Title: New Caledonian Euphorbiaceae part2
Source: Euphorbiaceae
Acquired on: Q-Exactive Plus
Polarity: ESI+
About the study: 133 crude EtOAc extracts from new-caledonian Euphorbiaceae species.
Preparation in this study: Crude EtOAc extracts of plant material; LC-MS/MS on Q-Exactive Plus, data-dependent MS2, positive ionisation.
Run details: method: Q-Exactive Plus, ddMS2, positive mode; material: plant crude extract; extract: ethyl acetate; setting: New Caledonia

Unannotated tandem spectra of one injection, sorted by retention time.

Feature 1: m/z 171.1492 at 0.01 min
71.044 4
72.045 63
83.086 19
89.071 100
171.149 80

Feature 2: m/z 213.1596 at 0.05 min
53.041 6
65.087 44
83.087 7
88.076 100
109.917 6
213.160 12

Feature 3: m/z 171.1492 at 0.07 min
55.055 4
72.045 82
83.086 20
89.071 100
171.149 84

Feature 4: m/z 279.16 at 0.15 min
61.913 4
77.980 5
149.023 100
150.856 5

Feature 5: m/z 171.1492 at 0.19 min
55.055 5
72.045 77
83.086 15
89.071 100
171.149 77

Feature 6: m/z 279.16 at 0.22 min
51.005 3
57.071 5
71.086 3
147.861 4
149.023 100
166.095 4
219.057 4

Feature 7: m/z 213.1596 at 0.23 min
54.640 5
65.837 6
65.842 8
65.845 11
78.727 5
88.076 100
112.837 6
121.356 5
139.924 6
213.159 10

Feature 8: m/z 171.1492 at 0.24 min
55.055 10
72.045 67
83.086 17
89.072 100
171.149 67

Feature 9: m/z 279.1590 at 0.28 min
71.086 5
83.085 5
149.023 100

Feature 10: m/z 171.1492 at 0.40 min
55.055 5
72.045 74
83.086 22
89.071 100
171.149 75

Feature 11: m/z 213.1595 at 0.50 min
64.661 5
65.224 7
65.227 34
66.248 6
80.733 5
88.076 100
105.519 6
114.055 7
152.442 5
188.596 6
213.160 26

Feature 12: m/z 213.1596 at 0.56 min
57.989 5
88.076 100
90.061 5
213.160 13

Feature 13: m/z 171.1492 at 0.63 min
72.045 69
73.065 4
83.086 16
89.071 100
171.149 79

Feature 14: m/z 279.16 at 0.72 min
64.969 6
64.971 41
65.953 4
149.023 100

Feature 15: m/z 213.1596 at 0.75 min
57.070 6
59.030 6
88.076 100
213.161 12

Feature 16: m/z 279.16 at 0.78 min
57.071 10
62.022 5
71.086 7
149.023 100
150.027 6
160.163 5
188.021 6
267.702 5

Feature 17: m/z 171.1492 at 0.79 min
55.055 4
72.045 63
83.086 21
89.071 100
171.149 74

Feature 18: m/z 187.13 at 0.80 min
83.086 10
88.022 100
138.075 7
145.101 14
187.128 9

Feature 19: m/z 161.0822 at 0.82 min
54.035 7
66.034 4
67.030 8
68.050 26
69.045 6
79.030 18
80.037 4
81.045 3
92.050 7
93.045 45
94.040 3
95.061 13
96.045 13
105.045 3
105.070 6
107.061 5
108.056 4
111.056 4
119.061 12
119.086 5
120.056 70
121.064 48
133.064 4
134.071 24
135.067 5
136.051 3
138.066 3
161.082 100

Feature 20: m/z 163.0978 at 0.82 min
54.035 100
55.038 3
68.050 2
72.938 1
80.037 1
81.045 73
82.048 2
82.053 4
83.061 1
95.061 6
97.076 2
98.072 2
107.060 1
107.086 1
110.071 2
113.964 4
120.056 2
121.064 7
121.076 3
122.048 4
122.071 59
123.079 4
123.092 1
131.974 1
136.087 16
140.082 7
146.071 3
163.098 54

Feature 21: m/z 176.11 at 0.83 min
56.943 4
57.935 5
61.011 30
72.938 17
79.022 38
89.940 6
90.948 10
98.961 6
102.915 5
104.931 11
113.964 7
116.972 70
120.940 6
122.941 43
125.985 7
128.000 7
132.961 42
134.956 100
143.941 23
145.957 13
148.955 26
150.951 69
150.969 11
152.952 9
152.966 29
153.959 42
160.944 5
168.961 10

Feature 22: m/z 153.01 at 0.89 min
61.011 15
63.007 11
68.943 6
70.942 11
71.930 17
72.938 13
74.932 4
79.022 42
90.948 6
101.014 37
107.086 7
107.960 4
109.011 67
109.959 6
110.009 5
111.969 24
114.003 13
118.016 11
122.941 7
123.008 100
124.006 7
129.979 5
130.966 22
132.014 5
139.001 6
141.016 14
148.977 23
150.951 6

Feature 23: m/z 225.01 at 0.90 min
55.935 13
61.011 17
62.019 100
63.022 5
64.015 9
71.930 19
72.938 10
87.907 4
89.940 3
90.948 10
105.917 5
118.925 8
133.949 3
134.956 6
136.936 4
137.012 19
146.996 13
150.951 6
151.959 5
155.022 8
155.975 5
165.007 66
166.008 8
177.956 3
178.945 5
179.954 3
183.018 8
196.956 5

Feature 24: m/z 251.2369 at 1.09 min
55.055 20
57.071 16
61.011 4
67.055 41
69.071 43
71.086 5
79.055 9
81.070 91
83.050 4
83.086 44
93.070 9
95.086 100
96.089 8
97.102 31
107.086 12
109.101 53
111.117 13
121.101 25
123.117 16
135.117 21
137.132 12
147.117 3
149.132 10
157.011 4
172.913 11
190.923 5
191.143 3
251.237 20

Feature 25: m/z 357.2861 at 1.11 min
61.011 1
69.070 2
96.081 14
97.065 1
113.108 5
114.092 89
115.095 3
131.118 31
209.165 21
210.149 2
226.191 8
227.175 100
228.159 1
228.179 8
244.202 54
245.205 5
322.248 11
339.275 12
340.259 32
341.263 5
357.286 48

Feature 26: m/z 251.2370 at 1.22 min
55.055 19
57.071 14
67.055 36
69.070 41
71.086 7
79.055 7
81.070 77
83.049 6
83.086 40
93.070 9
95.086 100
96.089 3
97.065 7
97.102 27
107.086 15
109.102 41
111.117 10
121.101 17
123.117 17
135.117 15
137.132 9
149.132 9
151.148 3
163.148 4
172.913 7
190.924 9
233.226 9
251.237 18

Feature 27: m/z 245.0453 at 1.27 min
61.011 11
79.022 9
84.960 9
88.953 33
90.948 4
109.027 17
114.092 13
134.920 21
137.943 5
149.943 16
150.951 9
152.930 4
155.954 4
157.011 19
158.001 8
159.009 100
166.966 16
166.995 43
167.954 77
184.932 13
184.970 12
184.976 12
185.006 38
185.931 5
185.964 97
197.910 4
212.898 8
230.908 18

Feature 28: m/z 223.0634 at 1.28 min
55.019 16
55.935 10
61.011 9
62.019 100
71.930 16
72.938 9
77.006 10
87.045 88
87.907 4
89.940 4
90.948 11
93.070 4
105.001 66
105.917 6
118.925 9
118.943 3
119.016 89
134.956 6
135.928 3
136.935 5
137.027 4
150.951 6
151.959 4
155.974 8
165.054 4
177.956 4
178.946 7
196.956 4

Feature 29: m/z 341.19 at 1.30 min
52.957 1
58.933 1
61.011 1
78.014 1
79.022 4
108.081 1
112.114 1
134.956 1
144.080 1
150.951 3
152.967 1
196.957 1
202.896 1
208.883 1
220.906 1
224.898 1
226.894 3
263.897 1
281.909 3
293.165 1
307.180 49
308.184 9
308.898 1
309.196 3
323.173 1
326.161 11
341.186 100

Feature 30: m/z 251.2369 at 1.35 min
55.055 21
57.070 10
67.055 35
69.070 38
71.086 3
81.070 87
83.049 6
83.086 36
85.102 3
93.070 12
95.086 100
96.089 4
97.065 4
97.101 30
107.086 13
109.101 41
111.117 11
121.101 14
123.117 19
135.117 16
137.133 9
147.116 5
149.132 7
163.148 6
172.913 7
190.923 6
233.226 8
251.236 19

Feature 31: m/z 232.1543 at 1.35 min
55.055 5
69.070 4
73.065 1
79.055 1
81.070 1
83.050 3
95.086 1
96.081 5
97.065 1
101.060 5
114.092 100
115.076 4
115.095 5
131.086 1
132.102 19
133.105 1
145.101 1
154.942 1
172.952 2
214.144 29
215.147 3

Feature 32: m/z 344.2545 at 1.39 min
55.055 2
69.071 2
79.022 2
89.060 7
96.081 6
101.060 1
113.107 1
114.092 100
115.095 4
131.118 19
133.086 2
195.149 2
209.165 2
214.143 3
226.191 2
227.175 32
228.159 12
228.180 3
244.202 13
245.205 1
326.243 15
327.226 11
328.231 1

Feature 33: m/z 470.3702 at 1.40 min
64.966 5
69.071 2
96.081 26
113.108 9
114.092 100
115.095 3
131.118 23
209.165 47
210.149 3
210.168 4
226.191 20
227.175 91
228.159 14
228.179 6
244.202 50
245.205 4
322.249 37
323.252 2
339.275 14
340.259 39
341.266 6
357.286 57
358.289 8
435.333 5
452.359 21
453.343 25
454.347 6
470.370 53

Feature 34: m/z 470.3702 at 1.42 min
64.957 8
96.081 24
97.085 5
113.107 8
114.091 100
115.095 8
131.118 20
209.165 39
210.167 9
226.191 16
227.175 82
228.159 10
228.179 18
244.202 38
245.205 14
322.248 25
323.252 12
339.275 9
340.258 30
341.266 16
357.285 41
358.289 16
435.332 5
436.336 2
452.359 13
453.345 18
454.343 10
470.369 33

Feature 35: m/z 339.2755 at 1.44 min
69.070 1
96.081 10
113.108 3
114.092 30
115.095 1
131.118 2
150.951 1
209.165 7
226.191 3
227.175 13
322.248 2
339.275 100

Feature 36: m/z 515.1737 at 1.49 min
63.956 68
107.851 4
172.892 4
272.263 4
369.115 16
515.173 100

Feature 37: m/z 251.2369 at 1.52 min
55.055 18
57.071 13
67.055 42
69.070 54
71.050 4
79.055 4
81.070 90
83.086 32
93.070 15
95.086 100
96.089 4
97.065 4
97.101 31
107.086 13
109.101 49
110.105 4
111.117 14
121.101 18
123.117 19
135.117 14
137.132 14
147.117 3
149.132 9
163.148 7
187.148 3
190.924 9
233.226 8
251.237 17

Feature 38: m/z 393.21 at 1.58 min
57.071 1
71.086 1
71.967 1
122.895 1
149.023 14
150.027 9
177.086 1
218.877 1
266.184 3
274.909 1
316.904 1
393.209 100

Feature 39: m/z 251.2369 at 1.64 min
55.055 19
57.070 11
61.011 3
67.055 39
69.071 45
79.055 3
81.070 89
82.074 3
83.086 37
93.070 13
95.086 100
96.089 3
97.065 4
97.101 36
107.086 16
109.101 52
111.081 3
111.117 12
121.101 23
123.117 17
135.117 12
137.133 11
147.117 8
149.133 9
163.148 3
172.914 8
233.226 8
251.237 17

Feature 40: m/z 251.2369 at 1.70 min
55.055 21
57.070 9
67.055 40
69.070 45
71.086 8
79.055 5
81.070 87
82.074 3
83.050 4
83.086 37
93.070 14
95.086 100
96.089 3
97.065 2
97.102 28
107.086 14
109.101 45
111.117 11
121.101 17
123.117 20
135.117 14
137.133 11
147.117 2
149.096 2
149.132 9
172.913 3
233.226 9
251.237 18

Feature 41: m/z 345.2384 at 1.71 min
55.055 3
69.070 3
83.049 1
96.081 7
101.060 2
114.092 100
115.076 2
115.095 4
132.102 15
195.149 2
209.165 1
214.144 3
227.175 8
228.159 52
229.163 5
245.186 14
246.189 1
327.227 22
328.231 2

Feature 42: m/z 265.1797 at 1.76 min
81.070 10
85.065 6
93.070 9
95.086 11
97.065 35
105.070 8
109.101 10
111.081 34
119.086 7
121.101 9
131.085 13
142.950 13
143.085 7
145.101 8
147.117 10
149.096 10
169.101 7
173.132 11
175.148 7
183.117 8
185.132 12
201.164 9
203.143 9
211.148 14
229.158 42
247.169 100
248.172 13
265.179 50

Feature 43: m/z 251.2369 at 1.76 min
55.055 20
57.071 10
67.055 36
69.070 43
71.086 7
79.055 6
81.070 95
82.074 3
83.086 37
93.070 14
95.086 100
96.089 6
97.065 4
97.102 30
105.070 3
107.086 13
109.101 47
110.105 5
111.117 12
121.101 20
123.117 19
135.117 17
137.132 10
147.117 6
149.132 9
163.148 7
233.227 11
251.237 21

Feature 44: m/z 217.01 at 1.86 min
61.011 12
69.070 1
79.022 2
91.055 1
105.070 3
114.091 12
115.095 12
119.086 3
133.064 3
133.101 1
139.000 6
143.085 2
147.080 2
157.011 100
157.101 1
161.096 5
171.116 1
174.984 3
199.004 2
199.148 2

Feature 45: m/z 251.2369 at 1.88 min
55.055 19
57.071 12
66.029 3
67.055 36
69.070 40
71.086 6
79.055 7
81.070 84
83.050 6
83.086 39
93.070 12
95.086 100
97.065 6
97.101 26
107.086 14
109.101 44
111.081 3
111.117 8
121.101 16
123.117 18
135.117 19
137.132 11
147.117 3
149.132 9
151.149 6
190.924 6
233.227 9
251.237 18

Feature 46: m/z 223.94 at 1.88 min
55.935 12
61.011 8
62.019 100
71.930 15
72.938 9
87.907 6
89.940 5
90.948 10
93.070 4
105.917 6
117.917 4
118.925 9
121.065 6
133.948 3
134.956 6
137.012 11
146.996 6
150.951 6
151.959 5
155.022 4
155.975 17
165.007 40
165.055 8
177.957 8
178.945 6
183.017 4
196.957 5
200.972 4

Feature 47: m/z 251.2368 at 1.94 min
55.055 20
57.071 10
67.055 34
69.070 35
71.086 7
79.055 7
81.070 81
83.049 8
83.086 34
93.070 9
95.086 100
96.090 4
97.065 3
97.102 27
107.086 11
109.101 40
111.117 8
121.101 16
123.117 17
135.117 16
137.132 11
147.117 3
149.132 9
163.148 3
172.914 3
190.922 5
233.226 6
251.237 18

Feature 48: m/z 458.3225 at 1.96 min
69.070 1
79.055 1
96.081 11
113.108 2
114.092 100
115.076 2
115.095 5
132.102 9
195.148 1
209.165 7
214.143 2
227.175 13
228.159 60
229.162 5
245.185 21
246.190 1
308.233 1
309.214 1
327.226 6
340.260 7
341.243 20
342.246 4
358.270 10
440.312 22
441.314 4

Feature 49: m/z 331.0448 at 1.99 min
253.014 1
271.023 15
283.995 2
299.018 100
300.022 12
300.996 2
315.013 2
316.021 50
317.025 4
331.044 51

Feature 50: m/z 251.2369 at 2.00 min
55.055 21
57.071 12
64.956 12
67.055 42
69.070 46
71.086 6
79.055 10
81.070 88
83.050 6
83.086 42
85.065 3
93.070 14
95.086 100
97.065 7
97.101 32
107.085 11
109.101 46
111.117 8
114.092 9
121.101 20
123.117 20
135.117 14
137.133 11
147.117 7
149.132 11
163.148 3
233.226 11
251.237 19

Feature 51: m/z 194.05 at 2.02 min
133.028 88
134.032 13
135.044 3
137.060 17
138.063 2
145.028 3
149.060 12
150.063 2
157.011 2
161.023 2
165.055 18
166.058 4
166.995 7
173.019 4
177.055 4
178.026 36
179.029 6
185.006 5
194.053 100
